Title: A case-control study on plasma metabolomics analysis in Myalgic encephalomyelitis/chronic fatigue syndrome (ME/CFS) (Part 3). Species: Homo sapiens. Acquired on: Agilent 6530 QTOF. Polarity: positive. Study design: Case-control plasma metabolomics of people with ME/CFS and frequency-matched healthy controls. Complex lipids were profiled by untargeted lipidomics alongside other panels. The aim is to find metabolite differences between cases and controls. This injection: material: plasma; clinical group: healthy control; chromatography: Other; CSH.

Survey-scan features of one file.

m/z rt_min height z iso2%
896.471 5.11 2.9e3 - -
1606.116 5.12 1.1e4 1 51
1667.014 5.12 6.0e3 1 -
1501.154 5.12 3.8e3 - -
1574.134 5.12 2.9e3 - -
308.205 5.12 2.8e3 - -
860.604 5.12 2.4e3 - -
924.268 5.13 1.1e4 1 72
694.497 5.13 6.9e3 - -
521.889 5.13 4.2e3 - -
566.944 5.13 3.9e3 - -
1262.378 5.13 3.8e3 1 -
1524.109 5.13 3.7e3 1 -
178.124 5.13 3.6e3 - -
607.392 5.13 3.5e3 - -
1072.835 5.13 3.4e3 - -
898.470 5.13 3.1e3 - -
166.104 5.13 2.9e3 - -
276.197 5.13 2.5e3 - -
1270.413 5.13 2.5e3 - -
673.543 5.14 7.0e3 1 -
300.144 5.14 6.9e3 - -
767.553 5.14 4.8e3 - -
586.439 5.14 4.3e3 - -
814.570 5.14 3.9e3 - -
242.121 5.14 3.7e3 - -
687.556 5.14 3.3e3 - -
166.100 5.14 2.8e3 - -
708.512 5.14 2.7e3 - -
688.562 5.14 2.4e3 - -
200.073 5.15 3.6e3 - -
1260.370 5.15 3.3e3 1 -
206.090 5.16 4.8e3 - -
258.102 5.16 4.1e3 - -
300.289 5.16 3.2e3 - -
1600.153 5.16 2.6e3 1 -
302.144 5.16 2.4e3 - -
888.537 5.17 3.5e3 - -
267.256 5.17 3.3e3 - -
596.607 5.17 2.5e3 - -
887.588 5.18 4.3e3 - -
1607.146 5.18 2.6e3 - -
550.414 5.18 2.5e3 - -
1616.156 5.19 9.5e3 1 72
1604.168 5.19 4.9e3 1 -
866.625 5.19 4.1e3 - -
634.499 5.19 2.5e3 - -
778.587 5.19 2.4e3 - -
1312.399 5.19 2.4e3 - -
743.605 5.20 7.6e3 1 -
228.208 5.20 5.5e3 - -
1524.128 5.20 5.1e3 1 -
165.113 5.20 3.9e3 - -
303.306 5.20 3.7e3 - -
435.319 5.20 3.7e3 - -
258.101 5.20 3.3e3 - -
151.097 5.20 3.1e3 - -
901.676 5.20 2.9e3 - -
125.104 5.21 9.4e3 - -
886.580 5.21 7.0e3 - -
1554.139 5.21 5.4e3 1 -
1614.132 5.21 3.7e3 1 -
1505.138 5.21 2.5e3 - -
788.578 5.21 1.2e4 - -
445.366 5.21 8.4e3 1 -
1574.146 5.21 8.3e3 1 -
1602.173 5.21 7.2e3 1 -
1632.129 5.21 6.8e3 1 43
770.555 5.21 4.6e3 - -
838.530 5.21 2.7e3 - -
812.593 5.22 1.1e4 - -
1693.024 5.22 5.9e3 1 -
922.487 5.22 4.5e3 1 -
807.072 5.22 3.9e3 - -
446.364 5.22 3.5e3 - -
751.555 5.22 2.6e3 - -
283.264 5.22 2.4e3 - -
716.534 5.23 1.2e4 - -
890.543 5.23 4.8e3 1 -
807.061 5.23 4.0e3 - -
692.556 5.23 3.6e3 - -
239.150 5.23 3.4e3 - -
435.323 5.23 3.3e3 - -
1573.140 5.23 3.1e3 - -
1409.787 5.23 2.7e3 1 -
1290.396 5.23 2.6e3 - -
1500.118 5.23 2.5e3 1 63
429.372 5.24 1.1e4 - -
1530.143 5.24 9.0e3 1 107
789.565 5.24 5.7e3 - -
912.598 5.24 4.7e3 - -
413.266 5.24 4.0e3 - -
824.613 5.24 3.5e3 - -
1584.144 5.24 2.6e3 1 -
1401.787 5.24 2.4e3 - -
924.014 5.25 3.3e3 - -
166.099 5.25 2.8e3 - -
842.636 5.26 1.2e4 1 40
1577.162 5.26 9.2e3 - -
1286.393 5.26 7.1e3 1 77
